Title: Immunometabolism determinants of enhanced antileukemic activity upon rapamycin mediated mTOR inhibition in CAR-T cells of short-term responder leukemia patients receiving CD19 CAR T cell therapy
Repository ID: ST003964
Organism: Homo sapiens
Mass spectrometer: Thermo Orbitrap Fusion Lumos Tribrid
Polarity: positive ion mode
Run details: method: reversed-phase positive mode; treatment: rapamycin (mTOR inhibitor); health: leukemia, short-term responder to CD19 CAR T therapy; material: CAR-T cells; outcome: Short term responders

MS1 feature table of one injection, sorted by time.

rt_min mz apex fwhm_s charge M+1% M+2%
2.19 263.003 7.7e5 9 - - -
2.19 191.034 5.8e5 9 1 15 14
2.19 179.017 4.0e5 9 - - -
2.20 202.997 1.4e6 8 - - -
2.20 104.042 1.1e6 3 - - -
2.20 221.976 6.3e5 9 - - -
2.20 244.023 3.6e5 9 - - -
2.21 218.005 1.3e6 8 - - -
2.21 202.032 1.0e6 10 - - -
2.21 211.992 6.0e5 7 - - -
2.21 328.033 5.6e5 8 - - -
2.21 235.008 5.2e5 8 - - -
2.21 306.042 3.9e5 6 - - -
2.21 418.079 3.4e5 5 - - -
2.21 201.991 2.9e5 6 - - -
2.22 222.984 1.8e6 7 - - -
2.22 405.109 1.7e6 5 1 19 -
2.22 105.048 1.5e6 6 - - -
2.22 267.080 1.5e6 6 1 15 15
2.22 239.987 9.2e5 9 - - -
2.22 289.075 6.1e5 6 1 10 -
2.22 344.028 5.7e5 6 - - -
2.22 381.035 5.2e5 7 - - -
2.22 145.041 4.7e5 6 - - -
2.22 334.043 4.6e5 7 - - -
2.22 298.023 4.6e5 6 - - -
2.22 305.042 4.6e5 6 - - -
2.22 103.036 4.2e5 4 - - -
2.22 339.049 3.9e5 6 - - -
2.22 340.056 3.4e5 6 - - -
2.22 274.955 3.3e5 9 - - -
2.22 287.080 2.9e5 6 - - -
2.23 104.042 1.0e6 3 - - -
2.23 167.023 8.5e5 6 - - -
2.23 389.132 6.5e5 5 1 23 -
2.23 395.999 5.7e5 7 1 15 -
2.23 429.089 4.2e5 6 1 17 -
2.23 285.091 3.9e5 6 1 20 -
2.23 122.033 3.0e5 9 - - -
2.24 419.068 2.9e5 5 - - -
2.25 137.132 5.3e5 11 - - -
2.25 322.077 4.9e5 7 - - -
2.25 203.008 4.3e5 4 - - -
2.26 181.026 1.6e6 6 1 13 -
2.26 198.053 3.1e5 6 - - -
2.27 226.084 1.1e6 6 1 8 -
2.27 130.966 6.1e5 4 - - -
2.28 365.129 4.5e5 5 1 16 -
2.31 116.966 9.5e5 5 - - -
2.31 126.136 7.7e5 4 - - -
2.31 198.087 4.6e5 5 - - -
2.34 130.966 7.3e5 5 - - -
2.34 135.945 4.9e5 5 - - -
2.35 182.985 1.5e6 151 - - -
2.35 125.986 8.7e5 7 - - -
2.36 126.136 7.3e5 9 - - -
2.36 139.963 3.0e5 50 - - -
2.37 116.966 9.3e5 4 - - -
2.37 137.132 5.1e5 3 - - -
2.39 140.982 3.9e5 5 - - -
2.41 128.019 5.7e5 9 - - -
2.41 137.132 4.9e5 4 - - -
2.45 125.986 8.6e5 7 - - -
2.45 140.982 4.2e5 4 - - -
2.48 116.966 9.4e5 7 - - -
2.48 137.132 5.6e5 4 - - -
2.48 139.963 3.3e5 18 - - -
2.49 140.982 3.7e5 3 - - -
2.51 118.086 1.5e6 13 - - -
2.51 128.951 1.1e6 22 - - -
2.51 130.966 7.4e5 13 - - -
2.54 135.945 5.9e5 6 - - -
2.54 128.019 5.8e5 11 - - -
2.54 137.132 5.4e5 2 - - -
2.55 125.986 9.4e5 4 - - -
2.56 136.062 4.9e5 9 - - -
2.57 140.982 4.1e5 6 - - -
2.57 130.008 3.3e5 21 - - -
2.60 137.132 6.0e5 4 - - -
2.62 116.966 1.1e6 5 - - -
2.62 123.080 5.0e5 6 - - -
2.63 130.966 7.2e5 4 - - -
2.63 128.019 6.0e5 10 - - -
2.66 110.009 4.4e5 12 - - -
2.67 122.096 3.1e5 53 - - -
2.68 140.982 3.9e5 6 - - -
2.69 125.986 9.6e5 8 - - -
2.70 137.132 5.9e5 9 - - -
2.70 123.080 4.9e5 5 - - -
2.71 128.951 1.2e6 25 - - -
2.71 138.986 5.9e5 11 - - -
2.71 137.987 5.6e5 7 - - -
2.71 176.972 5.0e5 158 - - -
2.72 116.966 1.1e6 8 - - -
2.74 125.986 9.1e5 9 - - -
2.74 156.966 5.2e5 175 - - -
2.75 135.945 7.1e5 12 - - -
2.75 140.982 4.4e5 6 1 14 -
2.82 118.086 1.5e6 25 - - -
2.82 137.132 6.2e5 5 - - -
2.82 167.163 5.7e5 7 - - -
2.82 137.987 5.5e5 4 - - -
2.83 135.945 7.2e5 6 - - -
2.83 138.986 5.7e5 8 - - -
2.84 140.982 4.4e5 10 - - -
2.87 276.144 2.8e5 30 - - -
2.88 294.155 4.6e5 27 - - -
2.88 110.009 4.4e5 6 - - -
2.89 137.132 5.7e5 3 - - -
2.89 118.943 4.3e5 43 - - -
2.90 125.986 8.9e5 9 1 4 -
2.90 137.987 6.2e5 5 - - -
2.90 172.977 2.9e5 175 - - -
2.93 137.132 5.5e5 6 - - -
2.94 123.080 4.9e5 3 - - -
2.98 284.099 3.2e5 7 1 12 -
3.01 137.987 5.9e5 7 - - -
3.02 137.132 6.1e5 2 - - -
3.02 126.136 3.8e5 2 - - -
3.06 118.086 1.4e6 8 - - -
3.06 125.986 9.3e5 10 - - -
3.06 135.945 9.2e5 15 - - -
3.06 130.966 7.6e5 27 - - -
3.06 137.132 5.3e5 2 - - -
3.06 123.080 4.9e5 20 - - -
3.06 140.982 3.9e5 6 - - -
3.06 126.136 3.8e5 11 - - -
3.07 232.980 3.8e5 7 - - -
3.10 291.070 8.7e5 7 1 12 -
3.10 110.009 4.8e5 20 - - -
3.11 269.088 1.1e6 7 1 10 -
3.14 137.987 5.5e5 4 - - -
3.15 118.943 5.1e5 10 - - -
3.20 140.982 4.2e5 6 - - -
3.23 125.986 1.0e6 3 - - -
3.23 128.019 6.5e5 29 - - -
3.23 139.963 3.5e5 39 - - -
3.24 116.966 1.4e6 3 - - -
3.24 128.951 1.3e6 37 - - -
3.24 159.969 1.0e6 177 - - -
3.24 130.966 8.1e5 18 - - -
3.24 137.132 6.2e5 12 - - -
3.24 140.982 4.5e5 9 - - -
3.24 126.136 4.0e5 3 - - -
3.29 125.986 8.9e5 6 - - -
3.29 148.977 2.9e5 198 - - -
3.31 116.966 1.3e6 4 - - -
3.31 126.136 3.4e5 3 - - -
3.32 138.986 6.1e5 22 - - -
3.33 200.972 4.4e5 376 - - -
3.34 137.132 5.9e5 4 - - -
3.36 137.987 5.7e5 12 - - -
3.36 123.080 4.8e5 6 - - -
3.36 114.971 4.5e5 183 - - -
3.36 217.960 3.6e5 178 - - -
3.37 118.943 6.6e5 9 - - -
3.40 137.987 5.8e5 3 - - -
3.45 137.987 5.6e5 7 - - -
3.45 138.986 5.3e5 12 - - -
3.45 110.009 4.5e5 7 - - -
3.46 118.943 6.5e5 4 - - -
3.47 125.986 8.9e5 2 - - -
3.47 322.107 3.4e5 7 - - -
3.52 137.132 6.0e5 6 - - -
3.52 102.970 3.5e5 9 - - -
3.53 126.136 3.3e5 14 - - -
3.54 135.945 1.2e6 27 - - -
3.54 125.986 9.0e5 5 - - -
3.54 110.009 4.2e5 2 - - -
3.58 137.132 6.1e5 11 - - -
3.58 137.987 5.4e5 4 - - -
3.58 110.009 3.9e5 3 - - -
3.61 118.943 7.2e5 9 - - -
3.62 130.966 7.4e5 20 - - -
3.63 123.080 4.6e5 11 - - -
3.64 102.970 3.4e5 4 - - -
3.65 140.982 4.1e5 15 - - -
3.67 163.940 1.1e6 64 - - -
3.68 125.986 9.8e5 4 - - -
3.72 118.943 8.1e5 8 - - -
3.72 137.132 6.5e5 6 - - -
3.74 110.009 4.5e5 17 - - -
3.74 140.982 4.0e5 4 - - -
3.78 125.986 9.2e5 7 - - -
3.78 118.943 8.1e5 7 - - -
3.79 126.136 3.2e5 17 - - -
3.82 130.966 6.8e5 13 - - -
3.82 107.950 3.3e5 16 - - -
3.84 128.951 1.0e6 42 - - -
3.85 137.132 6.5e5 4 - - -
3.86 102.970 3.8e5 4 - - -
3.87 140.982 4.4e5 12 - - -
3.91 125.986 9.1e5 4 - - -
3.91 102.970 3.9e5 7 - - -
3.93 118.086 1.5e6 54 - - -
3.93 236.939 8.7e5 172 - - -
3.93 128.019 7.3e5 9 - - -
3.93 107.950 3.7e5 17 - - -
3.93 139.963 3.4e5 36 - - -
3.94 143.997 3.3e5 94 - - -
